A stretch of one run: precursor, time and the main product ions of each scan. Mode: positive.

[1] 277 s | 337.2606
strong (>30%): 279.0931
medium (5-30%): 59.0634 201.0452 216.9445 216.9690 256.9631 277.0330 337.2645
weak (<5%): 321.3199

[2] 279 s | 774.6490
strong (>30%): 436.3112 437.3189 437.4450 756.5507 774.6448
medium (5-30%): 100.1136 184.0735 376.2932 377.2979
weak (<5%): 338.3484 419.3196 420.3174 437.1945 437.2408 757.4981

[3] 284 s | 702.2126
strong (>30%): 341.0188 355.0714 371.1000 429.0863 445.1194 702.2103
medium (5-30%): 223.0649 267.0000 281.0519 297.0807 519.1459 667.1712
weak (<5%): 207.0299 359.0291 463.1370 503.1081 519.1287 644.2888

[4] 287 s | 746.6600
strong (>30%): 360.3239 409.3297
medium (5-30%): 125.1075 184.0728 746.6584
weak (<5%): 126.1082 729.5624

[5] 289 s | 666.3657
strong (>30%): 621.3085 666.3663
medium (5-30%): 509.1837 565.2456
weak (<5%): 335.1768 433.1505 453.1209

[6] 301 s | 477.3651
strong (>30%): 59.0631 477.3699
medium (5-30%): 417.1749
weak (<5%): 460.2822

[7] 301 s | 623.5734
strong (>30%): 510.1953 511.1876 567.2509
medium (5-30%): 59.0638 223.0520 273.2128 280.1181 281.1193 286.2551 335.1822 337.1902 453.1092 454.1252 455.1292 511.2199 547.5292 566.2585 621.3158

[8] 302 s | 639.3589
strong (>30%): 622.3121
medium (5-30%): 509.1832 510.1866 566.2501
weak (<5%): 453.1199 454.1257 565.2514

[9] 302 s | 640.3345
strong (>30%): 623.3142
medium (5-30%): 510.1859 511.1888 567.2552 640.3417
weak (<5%): 566.2496 622.3174

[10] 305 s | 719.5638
strong (>30%): 184.0735 719.5632
medium (5-30%): 465.3467
weak (<5%): 185.0761 186.0762 447.3388 701.5560 717.2852

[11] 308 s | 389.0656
strong (>30%): 195.0361
medium (5-30%): 116.9683 371.0555
weak (<5%): 134.9773 329.0159

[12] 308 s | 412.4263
strong (>30%): 59.0618 218.0193 232.9823 293.0026 352.0488 412.4289
medium (5-30%): 137.1351 148.8872 217.0074 217.0232 250.9908 279.1057 367.3745 395.1796
weak (<5%): 100.1127 285.2924

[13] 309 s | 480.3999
strong (>30%): 445.3701 480.4011
medium (5-30%): 174.1487 417.3673 463.3768
weak (<5%): 139.0771 156.1368 177.0922 193.0831 223.0624 281.0401 289.3040 355.0652 372.9715 399.3604 399.3729 403.3737 427.3626

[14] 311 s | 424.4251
strong (>30%): 59.0629 424.4250
medium (5-30%): 239.1476 366.3745 407.3349
weak (<5%): 89.0606 133.0865 149.0221 279.1503 364.2010

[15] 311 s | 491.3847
strong (>30%): 59.0631 456.3592 491.3815
medium (5-30%): 459.3861
weak (<5%): 60.0048 117.0388 195.0306 199.1070 362.1886 431.2433 474.2480

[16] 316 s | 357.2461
strong (>30%): 162.9451 348.2446 357.2495
medium (5-30%): 59.0648 104.1083 118.9234 180.9577 184.0694 222.0204 236.2448 284.2718
weak (<5%): 100.1135 136.9307 236.2321 236.9783 240.0396 264.2692 340.3614

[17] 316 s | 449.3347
strong (>30%): 59.0638 449.3410
medium (5-30%): 195.0341

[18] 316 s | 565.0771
strong (>30%): 371.0549
medium (5-30%): 195.0351 329.0068
weak (<5%): 116.9706 268.9492 310.9974 353.0365

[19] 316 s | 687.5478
strong (>30%): 184.0740 687.5409
medium (5-30%): 514.4595 627.3113 640.4636 675.5379 676.5482 677.5416
weak (<5%): 125.0008 515.4540 638.4568 639.4564 685.3530

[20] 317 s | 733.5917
strong (>30%): 184.0735 675.5441 733.5847
weak (<5%): 716.5574

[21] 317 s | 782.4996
strong (>30%): 697.5238
medium (5-30%): 184.0743 514.4577 638.4515
weak (<5%): 616.4080 617.4291 700.5359

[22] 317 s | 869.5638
strong (>30%): 675.5418 869.5696
medium (5-30%): 184.0741 697.5084
weak (<5%): 575.5076 697.5311

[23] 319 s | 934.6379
strong (>30%): 749.4245 934.6375
medium (5-30%): 415.1754 471.2373 527.3001 581.2371 619.2883 637.3001 675.3519 693.3625 731.4147 805.4856
weak (<5%): 563.2266 583.3623 639.4230 787.4730 843.5386 861.5471

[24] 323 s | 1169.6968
strong (>30%): 253.0887 975.6637
medium (5-30%): 195.0380 723.5308 1169.6840
weak (<5%): 59.0620 698.5361 1111.6060 1134.7052

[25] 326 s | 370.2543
strong (>30%): 370.2564
medium (5-30%): 162.9463 262.2533 361.2534
weak (<5%): 81.0736 86.0971 93.0713 118.9212 136.9300 180.9604 184.0757 222.0182 240.0256 264.2681 331.7134 352.2383 353.3399 355.2545

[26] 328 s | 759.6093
strong (>30%): 184.0728 701.5579

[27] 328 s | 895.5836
strong (>30%): 701.5543
medium (5-30%): 184.0733 895.5803
weak (<5%): 723.5406

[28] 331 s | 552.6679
strong (>30%): 552.6753
medium (5-30%): 59.0624 355.0780 470.3412 517.4528
weak (<5%): 371.1085

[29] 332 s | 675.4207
strong (>30%): 184.0739 675.4205
weak (<5%): 125.0015 657.5319

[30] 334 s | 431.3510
strong (>30%): 431.3523
medium (5-30%): 167.0701 195.0364 237.0842
weak (<5%): 116.9684 151.0758 165.0560 165.0907 166.0950 167.0939 177.0896 181.0819 193.0873 203.1052 207.1021 221.1188 403.3626 413.3424

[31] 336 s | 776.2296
strong (>30%): 355.0702 371.1000 776.2291
medium (5-30%): 184.0732 223.0641 266.9984 281.0512 297.0827 341.0179 429.0882 445.1209 503.1071 519.1395 741.1920
weak (<5%): 185.0758 299.0621 359.0291 415.0320

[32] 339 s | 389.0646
strong (>30%): 195.0367
medium (5-30%): 116.9687 371.0566 389.0688
weak (<5%): 134.9797

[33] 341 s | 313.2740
strong (>30%): 91.0555 149.0213 313.2731
medium (5-30%): 57.0755 205.0921
weak (<5%): 71.0838 123.1171 175.1154 257.2408 268.2625 269.0420 295.2049

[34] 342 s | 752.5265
strong (>30%): 752.5189
medium (5-30%): 569.4519 693.4464
weak (<5%): 146.9819 184.0744 547.4680 555.5234 573.5187 573.5693 653.4454 735.5840

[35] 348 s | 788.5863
strong (>30%): 730.5354 788.5923
medium (5-30%): 184.0737

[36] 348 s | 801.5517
strong (>30%): 184.0737 219.1735
medium (5-30%): 185.0755 784.5250
weak (<5%): 519.3287 742.4644 743.5378 799.0140

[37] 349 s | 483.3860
strong (>30%): 483.3891
medium (5-30%): 117.0373 427.3553
weak (<5%): 59.0607 81.0687 85.0962 89.0619 133.0838 195.0346 199.1186 267.2678 270.2804 283.1738 284.1758 409.3354 409.3496 466.3857

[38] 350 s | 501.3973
strong (>30%): 341.3021 483.3817
medium (5-30%): 117.0375 409.3515 427.3575
weak (<5%): 267.2639 397.0200 409.3340

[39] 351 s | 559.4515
strong (>30%): 59.0627 559.4570
medium (5-30%): 195.0371 370.3529
weak (<5%): 476.0146

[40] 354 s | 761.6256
strong (>30%): 184.0735 703.5734
medium (5-30%): 761.6238

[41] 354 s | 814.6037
strong (>30%): 756.5519
medium (5-30%): 184.0737 814.6039

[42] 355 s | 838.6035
strong (>30%): 780.5533
medium (5-30%): 184.0734 838.6038

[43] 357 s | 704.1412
strong (>30%): 184.0734
medium (5-30%): 125.0003 185.0765
weak (<5%): 86.0980 685.5632 686.5626

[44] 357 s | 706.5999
strong (>30%): 184.0738 185.0764 186.0780
medium (5-30%): 187.0821 688.5717
weak (<5%): 125.0000 704.3110

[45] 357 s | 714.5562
strong (>30%): 666.4828 703.5756
medium (5-30%): 184.0726 542.4876 573.4821 714.5519

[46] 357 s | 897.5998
strong (>30%): 703.5743
medium (5-30%): 184.0741 897.6050

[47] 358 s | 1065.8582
strong (>30%): 703.5725 725.5560
medium (5-30%): 184.0734 666.4762 1065.8458
weak (<5%): 542.4878

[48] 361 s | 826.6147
strong (>30%): 768.5522
medium (5-30%): 184.0733
weak (<5%): 627.5336

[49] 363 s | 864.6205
strong (>30%): 806.5681
medium (5-30%): 184.0740 864.6210

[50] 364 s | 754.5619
strong (>30%): 184.0729 703.5710 704.5723 725.5605 726.5645
medium (5-30%): 542.4964 543.4908 565.5156 621.4895 622.4744 622.4965 666.4847 667.4836 745.4796 746.4709
weak (<5%): 185.0768 503.3312 542.5161

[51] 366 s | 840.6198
strong (>30%): 782.5662
medium (5-30%): 184.0734 840.6205

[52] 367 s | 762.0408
strong (>30%): 703.5742 762.0452
medium (5-30%): 184.0745 502.3327
weak (<5%): 443.2548 444.2179 462.7988 502.5009 520.5063 599.5020 621.9308 652.4276 666.4807 682.4485 704.5819 719.4661 725.5701 732.5089

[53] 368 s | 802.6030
strong (>30%): 744.5524
medium (5-30%): 184.0739 619.4689 743.4600

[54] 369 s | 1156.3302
strong (>30%): 725.5539 804.5477 1156.3265
medium (5-30%): 666.4871 726.5515 751.5673 752.5630 805.5511
weak (<5%): 621.4816 667.4863 727.5531 745.4851 778.5214 782.5558 783.5508 806.5594 832.5659 1096.5745

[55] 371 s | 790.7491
strong (>30%): 369.3516 732.5515
medium (5-30%): 184.0734 404.3891 782.5656
weak (<5%): 649.5201 756.5527

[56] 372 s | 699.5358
strong (>30%): 682.4746
medium (5-30%): 119.0863 120.0895 548.4008
weak (<5%): 413.3262 414.3289 562.3818 681.4723

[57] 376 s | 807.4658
strong (>30%): 184.0740 185.0770
medium (5-30%): 125.0010 804.9800
weak (<5%): 86.0986 496.3384 497.3431

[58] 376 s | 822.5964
strong (>30%): 764.5583 822.5922
medium (5-30%): 184.0734 807.5690
weak (<5%): 185.0793 740.5676 763.4465 763.4801 792.5342 806.5732

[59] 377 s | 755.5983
strong (>30%): 184.0732 755.6005
medium (5-30%): 696.4717
weak (<5%): 146.9814 550.4944 572.4747

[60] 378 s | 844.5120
strong (>30%): 786.5808
medium (5-30%): 184.0729 783.5666 784.5704 785.4489 785.5649
weak (<5%): 186.0748 661.4413 661.4807 782.5850 785.4144 807.5621

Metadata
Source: Homo sapiens
Run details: method: positive mode QTOF; clinical group: healthy control; material: fasted plasma
Dataset: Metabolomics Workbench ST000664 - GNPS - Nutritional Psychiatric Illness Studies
